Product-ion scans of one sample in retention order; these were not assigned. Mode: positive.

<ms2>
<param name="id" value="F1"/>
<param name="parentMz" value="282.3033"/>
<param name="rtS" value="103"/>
<mz>107.049 125.073 133.022 147.060 149.035 177.191 193.175 209.119 221.134 245.126 247.187 248.198 253.053 263.053 263.275 264.198 265.168 266.252</mz>
<intensity>130 121 95 201 154 173 103 149 103 235 999 206 86 329 91 191 839 172</intensity>
</ms2>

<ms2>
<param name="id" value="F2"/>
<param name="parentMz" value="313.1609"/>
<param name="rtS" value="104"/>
<mz>109.060 123.164 133.080 205.053 211.194 212.140 219.155 237.085 243.244 253.041 279.303 280.081 284.116 289.069 294.096 295.070 296.262 301.897</mz>
<intensity>923 256 277 308 232 328 218 270 278 329 276 480 338 437 999 450 225 330</intensity>
</ms2>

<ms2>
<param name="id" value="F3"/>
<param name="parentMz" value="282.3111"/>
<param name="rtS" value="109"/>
<mz>107.147 109.098 121.035 137.145 139.083 149.049 151.116 163.093 177.116 212.142 245.177 247.195 248.251 262.804 263.114 264.256 265.232 266.212</mz>
<intensity>70 148 184 197 69 112 121 380 188 69 215 999 144 73 379 95 846 122</intensity>
</ms2>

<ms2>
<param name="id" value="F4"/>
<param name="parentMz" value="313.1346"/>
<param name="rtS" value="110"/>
<mz>109.131 136.936 161.006 162.076 163.052 169.112 172.984 179.023 185.116 219.025 237.065 239.160 271.053 280.118 284.963 295.125 296.180 301.742</mz>
<intensity>357 155 486 196 145 327 237 239 171 183 178 244 142 137 353 999 371 262</intensity>
</ms2>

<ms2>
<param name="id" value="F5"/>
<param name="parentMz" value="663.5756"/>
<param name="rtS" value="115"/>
<mz>334.103 335.135 457.897 495.214 496.249 497.182 537.961 551.244 552.279 553.236 554.228 606.029 607.255 607.427 608.338 623.897 628.019 658.683</mz>
<intensity>109 72 77 342 275 71 72 999 479 134 100 89 854 112 347 92 77 84</intensity>
</ms2>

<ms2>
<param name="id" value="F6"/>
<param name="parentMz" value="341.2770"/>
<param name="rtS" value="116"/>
<mz>107.147 154.910 178.077 191.241 198.075 199.092 213.185 234.241 236.053 248.116 271.078 282.192 285.169 299.195 300.721 322.143 323.041 326.099</mz>
<intensity>589 544 343 375 496 382 499 637 319 682 854 384 515 470 796 999 738 871</intensity>
</ms2>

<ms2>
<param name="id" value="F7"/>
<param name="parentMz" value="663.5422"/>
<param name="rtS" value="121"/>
<mz>334.085 494.884 495.237 496.191 516.053 549.258 551.291 552.243 604.155 607.286 607.655 608.326 612.648 616.162 626.128 645.678 646.020 646.221</mz>
<intensity>123 59 234 130 62 70 999 213 65 960 66 205 61 77 106 100 62 82</intensity>
</ms2>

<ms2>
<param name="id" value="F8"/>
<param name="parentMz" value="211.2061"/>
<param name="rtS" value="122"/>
<mz>123.053 125.053 183.088 184.898 191.052 192.083 192.924 193.118 194.115 194.958</mz>
<intensity>877 822 513 960 409 388 232 999 392 616</intensity>
</ms2>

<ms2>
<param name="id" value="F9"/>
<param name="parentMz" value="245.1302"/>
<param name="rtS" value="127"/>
<mz>117.122 120.053 143.171 150.977 152.003 167.083 173.089 185.120 186.180 199.048 199.991 201.161 209.080 215.209 217.143 225.075 227.018 243.053</mz>
<intensity>271 511 175 279 234 142 255 405 512 932 454 375 139 144 999 296 252 130</intensity>
</ms2>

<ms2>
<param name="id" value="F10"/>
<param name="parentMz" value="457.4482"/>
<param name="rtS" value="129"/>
<mz>147.144 308.063 326.030 331.928 338.086 339.120 356.358 395.024 425.158 426.140 427.126 430.150 437.885 439.246 440.054 441.199 453.664 455.080</mz>
<intensity>56 74 146 65 113 72 77 99 999 125 60 49 77 161 186 108 74 86</intensity>
</ms2>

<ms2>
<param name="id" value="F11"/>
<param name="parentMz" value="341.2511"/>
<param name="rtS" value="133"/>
<mz>111.124 137.116 151.928 153.022 205.959 222.084 243.866 247.175 258.053 265.191 281.242 282.238 283.120 285.227 293.084 311.147 322.249 338.054</mz>
<intensity>441 773 520 404 431 432 721 875 443 999 859 659 607 408 500 604 398 586</intensity>
</ms2>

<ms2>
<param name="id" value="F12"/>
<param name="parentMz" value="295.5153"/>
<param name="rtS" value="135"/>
<mz>109.146 161.082 161.959 170.990 182.085 190.178 195.244 226.178 235.115 250.214 259.014 268.992 271.991 276.053 277.036 278.156 279.013 285.096</mz>
<intensity>323 911 324 317 299 545 484 341 296 315 282 360 465 323 999 656 674 371</intensity>
</ms2>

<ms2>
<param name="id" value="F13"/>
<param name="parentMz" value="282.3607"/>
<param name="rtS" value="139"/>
<mz>107.097 124.996 135.063 149.095 153.932 163.160 177.125 180.999 183.063 191.137 195.180 222.982 245.152 247.241 248.178 263.112 264.033 265.182</mz>
<intensity>143 85 114 294 90 147 151 93 77 98 78 123 199 999 190 107 171 712</intensity>
</ms2>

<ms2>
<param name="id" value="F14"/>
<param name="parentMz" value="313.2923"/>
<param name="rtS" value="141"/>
<mz>109.059 123.109 137.144 138.991 157.024 165.143 237.124 238.055 238.992 239.184 257.183 267.128 269.268 269.803 275.992 292.116 294.029 295.145</mz>
<intensity>249 999 595 354 457 455 636 372 326 291 454 875 643 252 489 472 265 864</intensity>
</ms2>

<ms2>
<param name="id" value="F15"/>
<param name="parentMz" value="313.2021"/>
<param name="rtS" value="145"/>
<mz>123.150 137.143 145.178 153.103 165.116 172.053 187.163 191.203 195.928 219.100 250.838 256.824 257.262 292.992 294.285 295.150 295.865 296.100</mz>
<intensity>450 274 239 923 274 350 247 999 376 249 232 246 696 402 872 299 352 245</intensity>
</ms2>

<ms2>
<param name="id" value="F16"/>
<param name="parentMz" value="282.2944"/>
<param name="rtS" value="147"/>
<mz>100.106 121.087 123.133 127.084 135.067 149.026 163.134 177.154 189.038 191.099 212.148 245.166 246.025 247.171 248.149 263.225 264.021 265.220</mz>
<intensity>87 55 88 77 78 229 81 100 59 60 63 153 93 999 201 273 64 755</intensity>
</ms2>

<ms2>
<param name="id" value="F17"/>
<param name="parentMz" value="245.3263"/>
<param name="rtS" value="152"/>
<mz>120.022 142.990 145.084 149.147 149.990 163.053 180.928 185.060 199.104 203.959 214.844 216.084 217.117 217.932 224.944 225.211 225.834 227.011</mz>
<intensity>109 130 169 249 157 98 137 189 999 152 123 77 324 142 104 218 81 229</intensity>
</ms2>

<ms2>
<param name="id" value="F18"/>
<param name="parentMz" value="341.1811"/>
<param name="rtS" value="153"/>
<mz>123.023 149.187 177.053 179.123 197.084 208.054 217.085 239.116 265.211 267.147 284.210 305.212 306.103 312.220 322.084 323.014 324.001 330.897</mz>
<intensity>309 360 263 225 214 281 330 218 999 251 196 329 493 365 477 671 259 210</intensity>
</ms2>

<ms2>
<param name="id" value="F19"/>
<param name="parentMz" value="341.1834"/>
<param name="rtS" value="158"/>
<mz>111.121 138.087 149.033 153.115 175.178 209.116 230.116 232.992 253.140 254.147 265.216 295.302 295.928 305.115 308.241 322.202 322.916 323.122</mz>
<intensity>645 389 372 621 512 367 391 999 664 488 626 383 453 443 500 453 573 406</intensity>
</ms2>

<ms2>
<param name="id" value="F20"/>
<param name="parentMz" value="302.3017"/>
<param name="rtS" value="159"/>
<mz>137.037 147.022 148.022 166.058 169.023 216.976 221.272 227.116 228.991 261.116 263.804 271.147 272.893 282.084 283.306 284.129 285.156 292.022</mz>
<intensity>339 63 73 999 47 56 73 44 64 59 47 56 103 46 106 96 128 93</intensity>
</ms2>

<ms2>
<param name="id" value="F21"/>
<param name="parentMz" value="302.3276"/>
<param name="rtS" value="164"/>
<mz>137.072 165.968 166.133 167.032 169.053 187.022 201.204 226.990 243.178 256.303 257.147 265.021 266.080 271.117 273.155 283.103 283.988 285.062</mz>
<intensity>285 478 292 110 93 92 81 150 114 81 72 266 139 190 114 86 187 999</intensity>
</ms2>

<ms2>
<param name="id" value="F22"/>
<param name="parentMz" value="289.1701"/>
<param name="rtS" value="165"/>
<mz>123.114 133.022 140.959 188.178 211.031 226.053 231.119 234.991 240.949 247.178 252.084 252.915 253.147 257.998 269.073 271.100 272.148 282.053</mz>
<intensity>224 96 97 153 362 122 99 138 203 233 90 93 99 96 127 999 154 91</intensity>
</ms2>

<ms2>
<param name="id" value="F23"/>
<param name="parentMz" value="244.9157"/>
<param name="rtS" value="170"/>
<mz>120.164 121.022 157.030 159.072 185.170 186.126 189.053 190.866 198.999 203.084 209.119 210.147 215.024 215.235 217.073 226.966 227.120 243.178</mz>
<intensity>435 276 307 539 819 381 277 229 813 137 184 265 446 302 999 174 138 183</intensity>
</ms2>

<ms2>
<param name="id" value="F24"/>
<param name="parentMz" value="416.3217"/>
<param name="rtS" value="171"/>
<mz>153.990 172.126 228.041 228.975 245.069 246.056 334.116 355.709 358.835 371.756 380.267 380.928 397.122 398.166 399.130 399.931 400.198 403.085</mz>
<intensity>63 79 493 90 999 135 51 65 56 48 54 71 76 132 83 64 74 58</intensity>
</ms2>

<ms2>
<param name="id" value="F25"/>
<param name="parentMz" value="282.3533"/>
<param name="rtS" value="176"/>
<mz>114.078 121.091 135.139 149.059 163.160 165.052 191.113 195.124 198.228 227.177 245.042 245.288 247.221 248.192 263.141 264.019 265.210 266.183</mz>
<intensity>66 128 204 200 268 106 75 102 81 122 67 98 999 166 181 55 557 235</intensity>
</ms2>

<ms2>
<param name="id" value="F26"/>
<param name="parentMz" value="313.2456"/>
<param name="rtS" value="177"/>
<mz>103.063 109.107 168.951 175.084 186.959 217.147 221.177 227.147 257.182 265.272 269.169 279.928 285.741 294.110 294.999 296.090 297.146 298.147</mz>
<intensity>538 268 438 214 338 360 543 230 999 275 331 206 243 341 438 332 322 225</intensity>
</ms2>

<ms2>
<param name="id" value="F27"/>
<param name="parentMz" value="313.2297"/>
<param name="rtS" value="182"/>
<mz>109.083 125.022 134.923 141.147 149.178 165.185 172.222 173.116 201.123 228.116 252.025 257.237 269.080 276.991 284.039 294.026 294.991 311.209</mz>
<intensity>999 512 244 267 274 450 811 289 352 476 296 506 600 249 349 409 511 330</intensity>
</ms2>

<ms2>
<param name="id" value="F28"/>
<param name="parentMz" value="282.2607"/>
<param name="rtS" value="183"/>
<mz>109.073 111.041 121.060 135.069 137.086 149.086 163.090 177.053 179.998 191.130 209.055 234.959 247.179 248.193 263.133 264.183 265.184 266.266</mz>
<intensity>69 66 55 172 90 168 104 132 59 73 71 56 643 108 250 94 999 141</intensity>
</ms2>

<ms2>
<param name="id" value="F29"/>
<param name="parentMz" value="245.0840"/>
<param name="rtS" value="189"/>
<mz>120.074 137.032 154.102 157.084 159.147 178.835 185.006 186.134 187.084 197.990 199.006 200.958 212.022 214.935 215.088 217.109 225.053 227.023</mz>
<intensity>529 112 271 110 181 163 304 686 125 133 367 122 329 215 143 366 354 999</intensity>
</ms2>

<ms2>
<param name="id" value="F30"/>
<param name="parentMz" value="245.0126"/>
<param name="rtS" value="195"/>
<mz>102.977 119.858 120.154 131.054 133.021 171.053 184.053 185.049 186.195 199.154 199.911 202.084 210.147 214.053 215.990 217.061 221.084 226.865</mz>
<intensity>319 204 270 219 119 232 251 149 640 999 108 197 128 227 173 415 232 89</intensity>
</ms2>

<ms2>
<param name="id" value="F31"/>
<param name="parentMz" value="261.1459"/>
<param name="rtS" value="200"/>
<mz>125.074 144.959 146.991 148.959 158.115 172.053 173.084 185.021 193.147 193.959 215.147 216.991 241.072 241.963 243.048 250.084 250.928 258.834</mz>
<intensity>245 682 313 351 290 722 377 407 327 274 424 999 618 645 807 513 284 400</intensity>
</ms2>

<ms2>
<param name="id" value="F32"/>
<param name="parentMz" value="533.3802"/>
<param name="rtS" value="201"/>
<mz>287.022 339.178 366.015 367.992 444.491 475.005 486.710 489.204 496.157 497.250 497.917 507.740 510.428 513.810 515.016 515.406 516.080 516.865</mz>
<intensity>350 418 360 625 382 377 360 461 384 444 999 383 383 379 588 540 499 435</intensity>
</ms2>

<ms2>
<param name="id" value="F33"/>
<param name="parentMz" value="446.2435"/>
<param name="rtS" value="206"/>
<mz>163.115 292.085 340.111 360.303 399.182 402.142 403.085 408.962 409.959 410.363 414.263 426.299 427.233 427.853 428.218 429.152 430.156 444.202</mz>
<intensity>148 128 270 127 191 127 145 224 155 174 128 668 366 154 999 389 183 467</intensity>
</ms2>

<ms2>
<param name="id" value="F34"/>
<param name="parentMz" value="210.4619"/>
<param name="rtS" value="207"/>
<mz>127.958 148.078 166.084 180.116 181.022 191.100</mz>
<intensity>181 83 341 999 312 783</intensity>
</ms2>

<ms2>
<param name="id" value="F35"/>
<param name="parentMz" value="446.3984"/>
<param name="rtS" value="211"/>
<mz>145.074 162.143 188.106 322.107 357.184 369.053 402.219 403.194 414.244 415.196 426.928 427.159 427.355 428.236 429.076 429.270 430.175 444.187</mz>
<intensity>99 130 131 116 150 124 112 191 305 165 121 221 148 999 434 111 143 275</intensity>
</ms2>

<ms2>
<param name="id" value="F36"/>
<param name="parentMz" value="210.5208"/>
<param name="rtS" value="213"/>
<mz>145.022 191.047 191.966 192.226 193.147</mz>
<intensity>781 115 834 272 999</intensity>
</ms2>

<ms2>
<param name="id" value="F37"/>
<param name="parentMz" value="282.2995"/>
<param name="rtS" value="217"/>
<mz>111.133 122.903 135.154 137.120 149.134 151.163 163.145 167.138 177.190 191.157 198.116 211.991 226.243 245.192 247.230 262.082 263.175 265.185</mz>
<intensity>204 109 400 215 233 121 278 116 133 129 149 87 135 237 999 116 142 620</intensity>
</ms2>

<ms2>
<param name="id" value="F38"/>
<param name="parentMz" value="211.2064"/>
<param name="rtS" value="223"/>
<mz>105.053 114.101 127.046 137.020 140.116 150.960 155.038 155.989 163.053 167.039 178.995 183.113 190.898 193.098 193.984</mz>
<intensity>115 180 123 41 105 188 354 40 350 795 391 999 152 756 387</intensity>
</ms2>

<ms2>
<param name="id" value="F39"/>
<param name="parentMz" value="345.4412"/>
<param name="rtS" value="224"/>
<mz>169.040 313.081 314.061 327.089</mz>
<intensity>109 999 213 93</intensity>
</ms2>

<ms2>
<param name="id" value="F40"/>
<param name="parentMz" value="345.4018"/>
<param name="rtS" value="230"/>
<mz>166.053 169.077 201.140 241.052 244.071 246.998 258.990 260.067 292.803 299.010 307.977 313.043 314.091 326.179 327.072 327.911 328.186 328.960</mz>
<intensity>33 154 35 39 47 51 39 32 34 33 33 999 170 191 182 41 96 35</intensity>
</ms2>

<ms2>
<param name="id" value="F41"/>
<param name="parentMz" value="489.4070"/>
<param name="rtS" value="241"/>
<mz>145.065 171.083 177.074 189.027 215.081 239.054 251.152 283.160 295.089 339.124 383.168 401.155 445.213 446.173 470.260 471.075 472.248 473.047</mz>
<intensity>453 199 625 257 607 341 259 246 402 360 368 999 770 250 258 426 230 217</intensity>
</ms2>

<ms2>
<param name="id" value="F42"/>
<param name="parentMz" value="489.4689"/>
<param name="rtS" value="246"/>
<mz>177.051 189.109 215.008 225.036 239.098 251.010 283.109 295.126 401.213 428.151 444.099 445.209 446.966 458.289 470.079 470.928 471.149 472.102</mz>
<intensity>621 270 449 223 488 211 376 837 999 207 287 615 261 198 394 229 545 519</intensity>
</ms2>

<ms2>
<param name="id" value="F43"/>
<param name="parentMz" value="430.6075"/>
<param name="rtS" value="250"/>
<mz>146.033 193.044 209.047 221.061 250.147 254.022 267.116 316.116 322.210 370.084 371.246 394.277 398.242 399.231 411.199 412.266 413.317 414.264</mz>
<intensity>113 134 280 131 89 164 86 96 87 88 87 152 999 459 121 530 224 100</intensity>
</ms2>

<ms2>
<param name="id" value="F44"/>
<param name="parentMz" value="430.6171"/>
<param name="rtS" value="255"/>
<mz>155.062 195.084 359.177 386.253 387.197 387.955 398.259 399.229 411.305 412.262 413.266 414.206 428.291</mz>
<intensity>39 31 36 178 33 34 267 31 70 257 153 158 999</intensity>
</ms2>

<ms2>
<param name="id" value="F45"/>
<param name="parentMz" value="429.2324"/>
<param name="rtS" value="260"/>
<mz>127.983 147.111 162.959 169.066 170.942 193.190 209.117 219.032 234.069 239.005 267.107 384.263 394.204 398.260 410.267 412.312 413.287 415.362</mz>
<intensity>262 254 168 194 205 172 269 296 510 230 483 220 172 999 605 690 687 174</intensity>
</ms2>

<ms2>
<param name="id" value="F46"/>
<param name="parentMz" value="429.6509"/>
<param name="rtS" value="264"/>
<mz>195.080 209.220 225.022 249.220 251.123 252.145 264.014 267.239 290.165 337.803 394.292 396.288 398.242 410.299 411.203 412.300 413.273 415.181</mz>
<intensity>86 74 81 69 73 75 91 98 68 95 238 79 279 232 119 999 295 63</intensity>
</ms2>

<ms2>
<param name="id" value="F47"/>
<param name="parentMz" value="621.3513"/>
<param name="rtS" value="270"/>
<mz>176.913 215.074 220.937 239.169 265.240 283.111 295.134 339.131 515.124 533.189 533.853 559.616 577.255 585.187 602.128 603.121 604.051 604.650</mz>
<intensity>371 399 392 473 517 364 664 435 398 999 437 486 812 832 717 836 582 540</intensity>
</ms2>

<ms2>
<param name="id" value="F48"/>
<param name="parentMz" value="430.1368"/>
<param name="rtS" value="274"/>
<mz>126.114 195.065 358.207 384.009 386.379 410.231 411.255 412.276 413.223 414.108 415.321 428.269</mz>
<intensity>35 47 54 35 43 172 69 174 161 44 37 999</intensity>
</ms2>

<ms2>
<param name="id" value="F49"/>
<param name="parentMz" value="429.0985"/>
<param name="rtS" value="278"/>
<mz>126.120 142.983 157.087 173.072 178.145 206.166 267.146 357.160 384.285 392.306 393.294 398.262 410.283 411.299 412.258 413.259 414.285 426.288</mz>
<intensity>44 41 49 47 59 73 55 56 67 103 41 57 375 143 333 999 235 119</intensity>
</ms2>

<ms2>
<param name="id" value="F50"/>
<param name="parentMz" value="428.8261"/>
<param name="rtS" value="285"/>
<mz>145.071 153.014 157.049 206.157 209.009 222.055 249.054 359.304 392.262 396.293 409.276 410.249 411.168 412.258 413.225 414.232 415.291 426.257</mz>
<intensity>43 57 82 49 48 57 43 198 54 44 90 134 49 999 449 149 77 106</intensity>
</ms2>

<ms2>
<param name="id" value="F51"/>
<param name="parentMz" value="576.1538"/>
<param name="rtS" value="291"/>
<mz>197.085 332.934 334.924 351.836 375.711 384.288 385.049 386.832 396.336 414.281 415.329 435.999 516.165 530.053 545.932 557.103 558.161 560.016</mz>
<intensity>32 41 134 57 38 187 33 42 38 999 232 34 36 36 32 39 48 40</intensity>
</ms2>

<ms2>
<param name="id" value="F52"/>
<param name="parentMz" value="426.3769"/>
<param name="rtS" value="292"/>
<mz>166.036 173.060 182.114 267.126 307.022 356.142 380.218 398.211 400.215 406.172 407.229 408.191 409.259 410.253 412.209 413.265 418.175 421.168</mz>
<intensity>328 184 181 688 197 210 274 417 207 524 493 999 356 810 280 959 300 245</intensity>
</ms2>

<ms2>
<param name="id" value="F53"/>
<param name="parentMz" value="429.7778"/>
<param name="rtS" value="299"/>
<mz>267.258 272.143 358.148 385.112 392.099 392.331 393.255 394.108 396.206 397.188 400.288 410.275 411.300 412.246 413.183 414.281 421.196 428.272</mz>
<intensity>59 72 58 79 76 87 65 61 131 118 55 999 316 608 328 87 318 799</intensity>
</ms2>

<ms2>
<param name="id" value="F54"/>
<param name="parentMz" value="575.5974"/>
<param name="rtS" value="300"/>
<mz>251.124 313.149 326.093 394.276 396.306 412.305 414.282 473.168 516.108 518.064 521.056 533.097 541.312 556.181 557.228 558.215 558.867 559.065</mz>
<intensity>169 143 120 115 151 293 999 115 144 112 139 165 126 299 330 629 181 146</intensity>
</ms2>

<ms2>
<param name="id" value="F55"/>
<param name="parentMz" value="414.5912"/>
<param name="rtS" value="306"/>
<mz>126.132 141.993 143.079 145.085 157.094 158.195 195.115 197.195 206.202 209.070 211.021 253.161 343.198 352.272 384.238 396.294 397.287 398.272</mz>
<intensity>259 197 324 394 299 185 350 194 784 228 173 179 379 163 257 999 339 498</intensity>
</ms2>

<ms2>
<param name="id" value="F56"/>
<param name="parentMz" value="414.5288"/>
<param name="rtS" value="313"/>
<mz>131.053 145.044 147.099 155.106 157.121 167.046 195.125 209.039 328.210 340.175 379.268 384.298 395.265 396.273 397.185 398.248 400.085 412.300</mz>
<intensity>87 80 74 91 83 95 94 73 80 92 80 70 160 215 206 145 72 999</intensity>
</ms2>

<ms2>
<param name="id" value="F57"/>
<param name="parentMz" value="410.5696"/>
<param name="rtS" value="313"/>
<mz>126.128 131.030 165.198 173.000 199.064 203.240 204.074 280.991 324.203 378.241 380.241 382.072 392.232 394.152 394.312 395.293 396.265 397.276</mz>
<intensity>258 373 261 242 290 259 220 333 259 224 232 221 999 562 315 879 697 433</intensity>
</ms2>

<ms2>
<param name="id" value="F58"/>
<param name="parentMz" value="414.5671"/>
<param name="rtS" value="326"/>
<mz>126.089 131.081 150.093 157.049 159.080 183.106 253.121 342.166 343.284 344.284 394.229 395.257 396.253 397.237 398.261 399.301 400.357 412.247</mz>
<intensity>74 57 74 96 95 70 96 65 528 114 164 60 681 189 380 342 80 999</intensity>
</ms2>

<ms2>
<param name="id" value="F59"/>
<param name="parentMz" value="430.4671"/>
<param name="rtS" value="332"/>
<mz>136.082 150.103 151.108 162.115 178.171 179.180 220.123 380.226 384.283 394.318 398.290 399.296 410.280 411.276 412.263 413.272 414.237 428.272</mz>
<intensity>109 501 185 100 364 67 162 130 60 71 193 57 240 107 999 479 101 200</intensity>
</ms2>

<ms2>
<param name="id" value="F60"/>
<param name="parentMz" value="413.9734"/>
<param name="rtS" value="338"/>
<mz>145.105 156.960 164.106 169.062 198.970 253.168 274.122 343.221 344.087 382.292 394.247 394.771 395.205 396.279 397.236 398.392 399.185 412.278</mz>
<intensity>96 80 67 81 60 75 68 330 61 112 297 69 144 477 290 104 171 999</intensity>
</ms2>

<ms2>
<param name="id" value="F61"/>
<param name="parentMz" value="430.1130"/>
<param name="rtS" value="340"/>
<mz>150.116 178.143 267.176 356.201 382.199 392.262 393.087 393.317 394.007 398.196 400.374 410.258 411.288 412.249 413.187 413.339 414.296 428.275</mz>
<intensity>138 63 51 47 57 198 55 41 48 75 52 999 365 748 254 59 139 234</intensity>
</ms2>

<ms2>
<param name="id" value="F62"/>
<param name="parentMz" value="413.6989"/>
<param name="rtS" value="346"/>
<mz>142.937 150.086 157.058 162.177 168.053 171.022 178.075 183.110 208.098 379.116 380.314 381.199 382.231 394.036 394.272 395.297 396.219 397.125</mz>
<intensity>359 240 456 292 516 205 226 223 232 306 432 278 220 343 686 571 999 656</intensity>
</ms2>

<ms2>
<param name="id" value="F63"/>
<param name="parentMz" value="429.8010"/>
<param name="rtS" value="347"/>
<mz>143.101 150.137 169.009 199.056 269.036 356.276 357.193 358.259 367.098 368.167 392.344 394.204 395.031 410.271 411.261 412.214 413.202 428.272</mz>
<intensity>42 45 31 31 37 43 44 32 32 31 61 52 40 999 323 439 169 270</intensity>
</ms2>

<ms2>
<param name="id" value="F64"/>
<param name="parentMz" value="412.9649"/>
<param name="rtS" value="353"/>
<mz>162.127 166.086 169.081 192.161 202.131 205.120 267.167 324.959 340.168 352.099 369.135 393.208 394.233 395.192 396.329 397.277 398.235 411.231</mz>
<intensity>235 98 102 120 104 106 103 88 119 110 113 355 999 581 420 175 236 191</intensity>
</ms2>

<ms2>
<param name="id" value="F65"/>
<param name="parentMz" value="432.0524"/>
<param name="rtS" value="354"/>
<mz>126.139 140.935 150.094 225.137 239.034 251.158 269.137 303.067 383.224 384.237 394.217 399.188 400.296 412.296 413.254 414.257 415.209 430.258</mz>
<intensity>87 73 107 68 69 248 149 96 67 175 145 131 121 999 364 383 162 880</intensity>
</ms2>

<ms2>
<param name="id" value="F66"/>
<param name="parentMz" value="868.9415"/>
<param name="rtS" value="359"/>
<mz>380.311 381.314 398.304 399.307 400.280 560.362 561.316 706.378 706.988 707.421 708.450 722.408 723.423 724.315</mz>
<intensity>69 50 679 105 39 55 48 999 35 509 172 887 562 107</intensity>
</ms2>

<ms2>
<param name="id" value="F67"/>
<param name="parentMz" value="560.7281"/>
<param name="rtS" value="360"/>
<mz>356.053 367.199 380.284 381.273 398.318 398.745 399.262 400.293</mz>
<intensity>49 36 121 59 999 35 264 33</intensity>
</ms2>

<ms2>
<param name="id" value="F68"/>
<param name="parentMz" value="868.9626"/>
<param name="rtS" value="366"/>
<mz>398.340 399.321 560.402 561.373 706.451 707.405 708.379 722.448 723.396 724.372</mz>
<intensity>331 78 66 45 912 392 93 999 528 118</intensity>
</ms2>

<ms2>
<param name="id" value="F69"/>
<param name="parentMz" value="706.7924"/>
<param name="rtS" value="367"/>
<mz>380.345 381.306 398.320 399.302 560.312 561.331 562.223</mz>
<intensity>79 53 722 218 999 378 68</intensity>
</ms2>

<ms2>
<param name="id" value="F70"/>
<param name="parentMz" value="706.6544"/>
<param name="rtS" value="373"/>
<mz>380.335 398.333 399.354 560.377 561.330 562.335 687.164 688.334 689.401 690.154 704.339</mz>
<intensity>48 614 130 999 412 72 46 138 57 36 47</intensity>
</ms2>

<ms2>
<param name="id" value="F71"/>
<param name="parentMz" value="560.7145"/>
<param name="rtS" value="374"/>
<mz>232.056 291.107 379.176 380.297 398.304 399.307 400.370 413.996 502.051 523.188 524.165 541.126 542.225 543.200 544.137</mz>
<intensity>43 69 44 64 999 151 55 33 39 41 57 127 196 256 178</intensity>
</ms2>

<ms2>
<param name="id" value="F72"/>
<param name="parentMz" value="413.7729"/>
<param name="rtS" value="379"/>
<mz>141.173 145.120 195.100 209.060 213.170 251.090 256.200 269.174 326.273 342.075 382.281 383.241 394.203 394.976 395.279 396.258 397.270 412.264</mz>
<intensity>99 139 145 103 112 106 130 119 118 118 207 126 481 102 174 999 423 441</intensity>
</ms2>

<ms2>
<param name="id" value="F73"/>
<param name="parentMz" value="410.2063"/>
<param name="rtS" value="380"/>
<mz>143.063 150.114 162.079 164.122 166.116 187.095 204.184 256.168 365.254 378.171 390.242 391.107 392.137 392.392 393.208 394.230 397.252 408.227</mz>
<intensity>143 218 106 162 162 104 137 193 145 202 255 368 551 126 585 936 233 999</intensity>
</ms2>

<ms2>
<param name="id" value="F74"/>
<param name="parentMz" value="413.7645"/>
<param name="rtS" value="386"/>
<mz>173.067 183.066 206.135 211.140 239.135 249.199 260.141 267.142 382.205 383.157 394.219 395.064 395.357 396.298 397.277 398.232 410.362 411.226</mz>
<intensity>138 62 88 80 63 62 59 338 81 54 179 65 71 500 999 223 54 71</intensity>
</ms2>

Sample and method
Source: Fungi
Instrument: amaZon X
Study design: Crude extracts of many fungal strains isolated from plant root endosphere were profiled by UPLC-ESI-MS/MS for chemotaxonomy. Each run is a different strain in pure culture.
Preparation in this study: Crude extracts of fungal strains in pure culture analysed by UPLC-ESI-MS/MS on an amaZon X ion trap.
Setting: root endosphere isolate
Material: crude extract of pure fungal culture
Method: UPLC-ESI-MS/MS, amaZon X
Dataset: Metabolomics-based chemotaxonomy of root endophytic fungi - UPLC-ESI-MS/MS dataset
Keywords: Endophytes, Fungi
Repository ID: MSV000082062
